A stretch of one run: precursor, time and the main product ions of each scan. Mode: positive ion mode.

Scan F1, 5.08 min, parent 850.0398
177.984	141
199.147	109
226.918	124
227.931	117
241.955	113
299.927	124
382.124	130
391.926	113
448.919	111
478.252	113
563.970	173
675.330	179
675.980	361
807.936	403
808.003	999
809.003	269
848.532	113
850.043	412

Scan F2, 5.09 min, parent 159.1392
89.060	999
97.990	690
103.070	481
111.076	327
117.094	590

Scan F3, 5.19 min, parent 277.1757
233.140	67
235.057	85
251.022	31
275.165	45
275.247	107
277.178	999

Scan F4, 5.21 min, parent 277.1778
152.854	95
163.000	138
203.101	181
217.116	285
219.115	176
233.129	185
275.159	176
277.180	999

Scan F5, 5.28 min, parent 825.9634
227.908	157
245.890	128
311.174	110
326.209	140
350.972	118
358.914	115
430.220	110
437.155	108
438.301	103
447.922	125
504.948	110
543.148	157
581.929	243
657.989	125
731.166	125
764.850	118
765.012	103
825.964	999

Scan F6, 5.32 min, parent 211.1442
98.050	60
211.146	999

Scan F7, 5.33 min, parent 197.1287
91.047	77
151.978	70
169.139	82
170.142	52
197.126	999

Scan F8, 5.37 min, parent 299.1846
95.087	87
149.116	62
201.131	61
201.153	35
225.106	81
239.236	61
251.203	101
253.182	74
257.207	104
257.258	55
263.169	61
299.182	999

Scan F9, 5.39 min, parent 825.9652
135.076	237
215.067	182
230.117	190
279.165	179
299.944	186
355.897	153
393.964	150
422.970	142
437.193	157
451.843	157
469.928	361
512.167	168
573.333	262
677.987	182
693.955	299
711.951	146
789.983	146
825.959	999

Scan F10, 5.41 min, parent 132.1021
86.099	141
132.104	999

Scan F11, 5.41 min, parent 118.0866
117.860	196
118.086	999
118.131	181
118.320	44

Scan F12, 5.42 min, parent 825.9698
265.870	153
285.109	245
331.960	167
366.984	217
427.255	188
456.203	210
531.170	192
561.926	213
579.918	181
581.917	174
583.928	153
608.183	149
674.215	153
678.197	217
796.644	149
817.983	178
822.429	181
825.960	999

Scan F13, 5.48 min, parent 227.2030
93.064	117
97.101	227
135.102	119
165.129	149
181.091	162
205.039	106
227.203	999

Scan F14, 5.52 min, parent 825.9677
183.161	223
195.010	212
255.133	195
295.168	317
299.941	185
318.929	279
363.076	181
420.923	167
437.197	205
447.933	181
449.905	265
449.935	191
469.905	191
583.886	202
687.133	198
693.954	185
694.954	428
825.966	999

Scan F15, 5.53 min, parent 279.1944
110.053	91
149.027	120
154.970	47
203.080	100
219.112	117
235.141	77
239.036	73
261.233	104
264.160	195
279.192	999

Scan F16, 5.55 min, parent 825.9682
228.884	119
250.903	197
254.931	108
258.944	126
265.893	117
281.091	124
291.981	126
297.935	112
303.145	175
355.912	117
405.109	166
450.889	115
467.919	129
470.879	108
489.945	126
626.344	119
693.935	140
825.964	999

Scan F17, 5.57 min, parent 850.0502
185.949	125
211.091	129
234.976	125
248.929	127
297.912	156
357.926	151
403.990	132
437.202	175
441.945	206
453.262	132
479.986	156
645.250	185
656.314	156
737.911	165
808.003	999
809.007	163
810.006	206
850.057	522

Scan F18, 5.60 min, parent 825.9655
170.970	297
185.940	199
229.936	187
247.889	180
247.925	254
248.916	199
266.885	215
272.933	242
354.158	226
453.190	187
493.257	258
509.211	226
557.985	203
592.148	238
693.942	437
706.480	207
711.954	199
825.972	999

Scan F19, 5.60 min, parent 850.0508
217.118	157
273.014	117
290.938	133
354.903	162
379.254	117
423.182	124
493.243	133
494.233	152
562.004	159
656.987	138
675.989	178
695.955	126
803.397	138
807.923	278
808.001	999
809.008	245
847.453	150
850.044	685

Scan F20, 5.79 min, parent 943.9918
214.126	142
364.152	135
454.203	219
467.223	131
501.143	154
524.822	223
527.173	173
533.052	123
563.013	123
601.841	181
626.738	127
781.415	158
821.024	158
840.598	123
844.484	146
882.958	142
942.362	173
943.992	999

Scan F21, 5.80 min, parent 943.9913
244.866	117
344.189	154
388.214	105
388.799	105
397.268	108
499.806	140
551.100	137
584.254	125
618.303	131
660.951	99
680.781	119
692.916	122
697.274	131
706.828	114
884.125	169
926.441	111
927.575	102
944.001	999

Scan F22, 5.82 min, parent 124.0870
120.091	29
124.087	999

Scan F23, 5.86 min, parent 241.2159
95.084	263
123.112	753
205.194	999
223.208	649

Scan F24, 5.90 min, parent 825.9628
191.960	235
200.896	163
226.135	189
232.930	183
274.928	157
335.901	215
355.905	137
358.879	215
558.707	127
581.922	421
581.956	222
583.924	157
614.172	127
633.892	147
693.936	160
695.902	150
727.807	163
825.972	999

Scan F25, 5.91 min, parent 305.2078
304.270	114
304.300	79
305.157	132
305.212	999

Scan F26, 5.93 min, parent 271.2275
95.077	737
123.098	999
125.015	830
135.118	860
161.144	799
165.129	553
207.193	983
211.149	568
254.245	845

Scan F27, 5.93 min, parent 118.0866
99.051	182
118.089	999

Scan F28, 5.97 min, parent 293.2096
175.031	242
189.170	292
203.105	153
221.121	999
251.070	119
251.164	64
277.126	84

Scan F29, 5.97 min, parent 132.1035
86.097	793
121.969	100
132.105	999

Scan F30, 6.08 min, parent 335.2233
129.041	260
129.056	248
129.116	293
155.150	265
245.229	378
280.264	999
285.883	85
289.194	209
294.186	186

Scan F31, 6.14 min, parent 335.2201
95.090	187
153.123	150
170.105	124
175.033	97
215.060	66
221.116	100
233.122	84
245.227	126
262.265	113
277.203	152
280.246	89
280.269	408
281.251	145
313.028	95
316.219	68
331.225	103
335.221	999

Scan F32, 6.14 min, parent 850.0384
175.989	115
194.007	123
245.916	163
248.920	102
299.922	134
313.169	91
328.983	185
339.939	311
357.946	163
473.135	121
514.949	91
543.979	214
563.980	217
807.989	999
808.983	220
827.380	96
847.939	94
850.049	461

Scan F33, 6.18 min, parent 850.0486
244.827	128
299.916	77
299.946	73
316.814	124
318.932	75
320.917	80
365.106	95
431.070	88
561.865	75
563.982	97
622.948	108
803.001	73
807.884	209
807.928	123
808.009	999
808.994	146
810.020	135
850.040	128

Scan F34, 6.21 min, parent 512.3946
84.047	139
242.278	110
255.209	161
255.237	227
256.237	95
258.964	107
311.195	139
312.255	261
312.292	873
313.256	88
313.298	302
317.982	79
320.272	135
327.192	88
382.210	123
396.273	170
482.524	50
512.401	999

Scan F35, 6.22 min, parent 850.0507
227.928	102
246.924	127
299.938	107
355.951	99
421.994	129
523.937	97
551.983	107
563.966	162
617.040	99
633.148	139
651.996	107
676.988	134
807.428	119
807.889	122
808.008	999
809.025	216
846.512	119
850.063	224

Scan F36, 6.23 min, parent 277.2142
80.948	131
83.023	126
123.114	121
147.080	97
150.826	81
216.020	155
221.119	112
222.127	81
232.935	74
255.090	117
277.216	999

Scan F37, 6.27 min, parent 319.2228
120.072	653
161.890	999
244.948	749
256.126	980
283.148	692
297.947	942

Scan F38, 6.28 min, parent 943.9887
234.131	666
287.126	736
310.834	999
388.238	508
405.845	438
409.275	666
422.852	736
436.674	701
452.881	824
487.065	666
520.314	788
586.494	911
603.770	438
718.347	999
726.344	666
816.156	491
825.163	596
841.804	981

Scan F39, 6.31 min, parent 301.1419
100.062	69
132.927	82
245.069	63
245.216	120
248.992	98
258.258	98
299.157	96
301.146	999

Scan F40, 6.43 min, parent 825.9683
245.893	445
247.881	478
263.905	728
319.928	500
350.700	391
352.276	369
359.980	532
374.745	413
426.954	369
436.814	467
467.927	793
469.917	608
474.900	532
561.935	423
693.938	999
704.947	423
745.689	738
785.940	456

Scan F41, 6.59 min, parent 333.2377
111.077	26
155.068	64
158.046	82
211.176	85
257.090	96
263.230	79
329.362	21
331.218	75
333.241	999

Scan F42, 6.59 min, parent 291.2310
231.091	88
240.120	130
242.988	37
251.898	22
266.048	102
289.160	98
291.231	999

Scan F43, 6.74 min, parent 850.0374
279.146	110
299.918	123
317.934	175
370.968	113
449.983	139
487.193	116
491.220	116
515.183	136
523.960	113
552.055	110
584.980	110
659.448	182
676.001	121
733.340	157
807.890	154
808.007	999
809.030	234
850.047	367

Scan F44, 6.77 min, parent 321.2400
286.373	28
321.238	999

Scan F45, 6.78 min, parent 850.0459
175.991	150
236.981	147
254.878	235
287.996	184
299.253	170
320.883	252
322.275	147
328.953	153
359.965	153
411.950	174
451.953	147
513.889	160
655.961	147
675.971	228
693.956	147
808.003	999
808.944	150
809.999	147

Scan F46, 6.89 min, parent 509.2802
179.055	387
195.038	591
268.804	428
342.843	265
397.016	622
453.204	999
470.357	336

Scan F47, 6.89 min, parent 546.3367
201.039	97
236.997	56
263.046	309
264.018	53
301.214	94
319.112	302
319.880	66
375.109	105
375.164	648
431.231	231
432.247	222
487.301	999
487.356	59
488.301	497
488.737	58
489.304	97
505.301	71
530.041	59

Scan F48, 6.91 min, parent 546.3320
192.028	65
263.046	404
271.187	54
274.150	70
319.114	195
320.099	86
375.171	518
376.182	157
430.921	58
431.236	310
432.246	287
453.917	52
487.218	101
487.295	999
488.301	300
489.300	58
500.284	62
528.318	49

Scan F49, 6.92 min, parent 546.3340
142.951	143
168.850	163
176.146	166
263.051	355
264.049	263
308.103	166
319.083	157
319.114	223
320.112	120
375.100	220
375.172	999
376.183	218
394.855	123
431.248	300
432.239	149
487.298	719
488.291	169
543.368	126

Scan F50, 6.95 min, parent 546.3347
221.076	120
233.129	80
263.045	389
287.093	132
314.825	153
319.103	352
320.125	162
375.127	221
375.175	349
375.863	46
376.793	49
431.240	542
442.655	80
487.298	999
487.534	67
488.248	169
488.304	245
489.120	110

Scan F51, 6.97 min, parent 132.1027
86.097	245
121.968	141
132.104	999

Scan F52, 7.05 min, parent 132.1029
86.098	716
121.970	148
132.099	999

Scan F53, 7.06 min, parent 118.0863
118.088	999

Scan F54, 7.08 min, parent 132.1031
86.097	786
132.103	999

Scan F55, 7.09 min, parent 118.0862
85.935	23
94.946	113
118.089	999

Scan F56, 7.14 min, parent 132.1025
86.084	999
86.115	193
121.970	648

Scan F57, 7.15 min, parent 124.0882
123.079	129
124.090	999

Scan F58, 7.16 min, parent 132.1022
86.096	145
87.103	35
132.105	999

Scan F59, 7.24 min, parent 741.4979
80.951	307
171.033	96
198.873	112
313.189	79
339.076	152
352.181	107
353.256	142
375.986	112
409.716	91
410.284	99
411.219	999
412.156	99
412.222	129
413.224	515
415.246	109
435.296	74
463.168	94
737.521	89

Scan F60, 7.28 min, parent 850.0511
233.895	152
246.934	169
258.940	140
300.940	155
328.775	158
339.934	184
348.985	190
361.009	134
391.935	172
485.908	161
487.157	149
563.982	137
569.033	137
677.009	143
694.136	149
808.009	999
808.954	283
809.013	459

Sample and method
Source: Staphylococcus epidermidis
Acquired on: maXis
Sample: medium: Tryptic Soy Broth; setting: healthy human skin isolate; extract: methanol; material: bacterial culture supernatant extract
Project: Staphylococcus healthy skin isolates
Repository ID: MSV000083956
